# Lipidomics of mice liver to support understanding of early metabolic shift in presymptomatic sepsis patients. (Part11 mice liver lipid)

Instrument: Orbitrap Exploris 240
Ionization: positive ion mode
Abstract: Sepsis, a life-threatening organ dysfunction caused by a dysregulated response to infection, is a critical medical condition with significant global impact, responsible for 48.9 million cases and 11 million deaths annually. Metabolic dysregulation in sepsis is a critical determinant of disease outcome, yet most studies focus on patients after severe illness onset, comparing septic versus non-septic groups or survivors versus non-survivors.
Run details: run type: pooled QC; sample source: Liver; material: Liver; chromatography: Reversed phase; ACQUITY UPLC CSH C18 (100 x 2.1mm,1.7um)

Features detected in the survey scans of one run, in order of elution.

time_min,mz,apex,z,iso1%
14.26,1444.377,6.7e5,-,-
14.26,924.270,4.4e5,-,-
14.27,1084.306,1.6e6,1,102
14.27,1098.322,6.9e5,-,-
14.27,647.458,5.7e5,-,-
14.28,1113.340,3.6e6,-,-
14.28,778.589,2.4e6,1,40
14.28,645.543,1.4e6,1,45
14.28,1280.374,1.3e6,-,-
14.28,1333.224,1.1e6,-,-
14.28,1146.263,9.9e5,-,-
14.28,1448.379,8.4e5,-,-
14.28,1342.335,6.1e5,-,-
14.29,1112.339,2.8e6,-,-
14.29,299.062,1.7e6,-,-
14.29,640.588,1.6e6,1,35
14.29,355.070,1.3e6,1,33
14.29,203.080,1.2e6,-,-
14.29,671.558,1.2e6,1,49
14.29,1158.289,1.0e6,-,-
14.29,1123.241,9.7e5,1,40
14.29,1143.257,6.9e5,-,-
14.29,1140.367,5.1e5,-,-
14.29,628.195,4.9e5,-,-
14.29,1448.261,4.8e5,-,-
14.29,848.512,4.7e5,-,-
14.29,721.595,4.0e5,-,-
14.29,279.343,4.0e5,-,-
14.29,278.835,3.4e5,-,-
14.31,1156.395,3.7e6,1,108
14.31,1115.515,2.5e6,1,83
14.31,1038.271,1.7e6,1,86
14.31,1037.269,1.6e6,-,-
14.31,1155.382,1.5e6,-,-
14.31,359.028,1.4e6,1,30
14.31,1117.478,1.3e6,-,-
14.31,1099.327,1.2e6,1,82
14.31,666.603,1.1e6,1,66
14.31,1141.367,1.1e6,-,-
14.31,285.010,8.8e5,-,-
14.31,1114.562,8.1e5,1,105
14.31,429.089,6.6e5,-,-
14.31,279.093,5.3e5,-,-
14.31,684.203,4.6e5,-,-
14.31,278.593,4.6e5,-,-
14.31,687.532,4.1e5,-,-
14.31,1099.219,3.4e5,-,-
14.32,1101.213,5.4e5,-,-
14.32,1354.338,4.0e5,-,-
14.33,749.548,3.1e6,1,54
14.33,1186.358,3.0e6,1,101
14.33,1010.323,1.8e6,1,80
14.33,765.522,1.4e6,1,43
14.33,772.623,1.1e6,1,57
14.33,727.566,1.1e6,1,48
14.33,1370.271,8.3e5,-,-
14.33,942.349,5.3e5,-,-
14.33,1339.381,5.1e5,-,-
14.33,709.517,4.1e5,-,-
14.34,1281.305,2.5e6,1,103
14.34,1280.304,2.0e6,-,-
14.34,1160.285,9.9e5,1,61
14.34,800.655,8.9e5,-,-
14.34,1337.386,6.8e5,-,-
14.34,1159.291,6.7e5,-,-
14.34,786.638,6.4e5,-,-
14.34,1193.253,4.1e5,-,-
14.35,834.237,4.0e5,-,-
14.36,1355.363,1.1e6,-,-
14.36,1354.359,7.7e5,-,-
14.36,732.581,4.6e5,-,-
14.36,1372.269,4.5e5,-,-
14.37,686.585,4.0e6,1,51
14.37,707.703,2.8e6,1,52
14.37,1318.231,2.2e6,1,101
14.37,772.274,1.8e6,1,79
14.37,693.688,7.6e5,1,54
14.37,1368.271,6.7e5,-,-
14.37,1374.364,4.5e5,-,-
14.37,749.749,4.1e5,-,-
14.37,870.695,4.1e5,1,62
14.37,1423.270,3.4e5,-,-
14.38,1476.243,1.6e6,1,129
14.38,1292.214,9.4e5,1,90
14.38,738.597,4.9e5,1,62
14.38,1281.372,4.3e5,-,-
14.39,892.244,4.4e6,1,87
14.39,604.603,3.5e6,1,48
14.39,695.702,2.8e6,1,58
14.39,660.570,1.1e6,1,61
14.39,1177.210,1.0e6,-,-
14.39,1306.400,8.4e5,1,113
14.39,812.696,7.7e5,1,49
14.39,834.679,6.6e5,1,61
14.39,681.687,5.9e5,-,-
14.39,1179.209,5.8e5,1,72
14.39,949.306,3.6e5,1,83
14.40,1232.274,8.7e5,1,97
14.40,1176.210,7.5e5,-,-
14.40,948.306,3.3e5,-,-
14.40,656.582,3.3e5,-,-
14.41,1356.330,1.1e6,-,-
14.41,990.407,5.5e5,1,69
14.43,906.259,4.6e6,1,78
14.43,1262.355,2.8e6,1,116
14.43,1475.339,1.3e6,-,-
14.43,1256.437,1.3e6,1,107
14.43,1282.370,5.7e5,-,-
14.43,1236.321,4.8e5,-,-
14.43,1250.330,4.1e5,-,-
14.44,359.029,2.2e6,1,24
14.44,288.922,1.2e6,-,-
14.44,225.043,7.7e5,-,-
14.44,1419.384,5.4e5,1,134
14.44,223.064,3.7e5,-,-
14.44,1099.217,3.4e5,-,-
14.45,1389.309,4.6e6,1,135
14.45,1368.166,4.1e6,1,128
14.45,1368.606,3.8e6,1,105
14.45,1372.160,3.8e6,-,-
14.45,1369.559,3.2e6,1,98
14.45,1372.203,2.9e6,-,-
14.45,1333.345,2.4e6,1,111
14.45,1370.664,2.2e6,2,211
14.45,1370.099,2.0e6,2,257
14.45,1409.409,2.0e6,-,-
14.45,1395.399,2.0e6,-,-
14.45,1353.355,1.7e6,1,97
14.45,355.070,1.6e6,-,-
14.45,285.010,1.3e6,-,-
14.45,1372.098,1.2e6,2,223
14.45,1372.662,1.2e6,-,-
14.45,268.978,1.2e6,-,-
14.45,1388.287,1.2e6,-,-
14.45,445.120,9.8e5,1,34
14.45,1113.341,9.1e5,-,-
14.45,1394.402,9.0e5,-,-
14.45,342.471,8.2e5,-,-
14.45,342.720,8.0e5,-,-
14.45,342.603,7.8e5,2,55
14.45,342.103,7.3e5,-,-
14.45,429.089,6.3e5,-,-
14.45,1339.343,6.1e5,-,-
14.45,342.589,6.1e5,-,-
14.45,519.139,6.0e5,-,-
14.45,1009.164,5.4e5,1,65
14.45,342.089,5.0e5,-,-
14.45,343.089,4.9e5,-,-
14.45,308.026,4.9e5,-,-
14.45,638.656,4.9e5,-,-
14.45,388.254,4.5e5,-,-
14.45,1459.314,3.8e5,1,115
14.45,344.976,3.8e5,-,-
14.45,1478.344,3.8e5,-,-
14.45,1461.214,3.4e5,-,-
14.45,1403.243,3.3e5,-,-
14.46,299.062,1.6e6,-,-
14.46,203.086,1.5e6,-,-
14.46,1472.339,1.1e6,1,121
14.46,1126.390,1.0e6,1,97
14.46,1370.039,8.3e5,-,-
14.46,342.353,7.2e5,-,-
14.46,1438.457,7.0e5,1,134
14.46,1098.355,6.7e5,-,-
14.46,342.852,5.7e5,-,-
14.46,342.838,5.2e5,-,-
14.46,342.339,5.1e5,-,-
14.46,227.450,4.9e5,-,-
14.46,1102.213,4.8e5,-,-
14.46,1417.384,4.7e5,-,-
14.46,565.566,4.6e5,-,-
14.46,1112.344,4.6e5,-,-
14.46,829.717,4.2e5,-,-
14.46,851.253,4.0e5,-,-
14.46,1085.307,3.9e5,-,-
14.46,1353.255,3.8e5,-,-
14.46,283.175,3.4e5,-,-
14.47,1383.397,6.9e5,1,100
14.47,468.389,4.4e5,-,-
14.47,850.250,4.3e5,-,-
14.47,1100.215,4.1e5,-,-
14.47,1191.270,3.8e5,-,-
14.48,1474.339,1.5e6,-,-
14.48,1086.304,4.7e5,-,-
14.49,548.504,1.1e6,1,44
14.51,1040.245,5.9e5,1,100
14.52,592.676,2.3e6,1,48
14.52,1234.362,1.5e6,1,115
14.52,1431.346,5.7e5,1,67
14.52,1287.188,3.6e5,1,104
14.52,1353.430,3.3e5,-,-
14.53,1264.392,1.1e6,1,68
14.53,1309.303,7.9e5,-,-
14.53,1252.231,4.2e5,-,-
14.53,1371.286,4.0e5,-,-
14.55,672.627,1.3e6,1,43
14.55,963.323,1.0e6,1,84
14.55,962.322,9.2e5,-,-
14.55,1312.303,3.9e5,-,-
14.56,1358.313,2.8e6,-,-
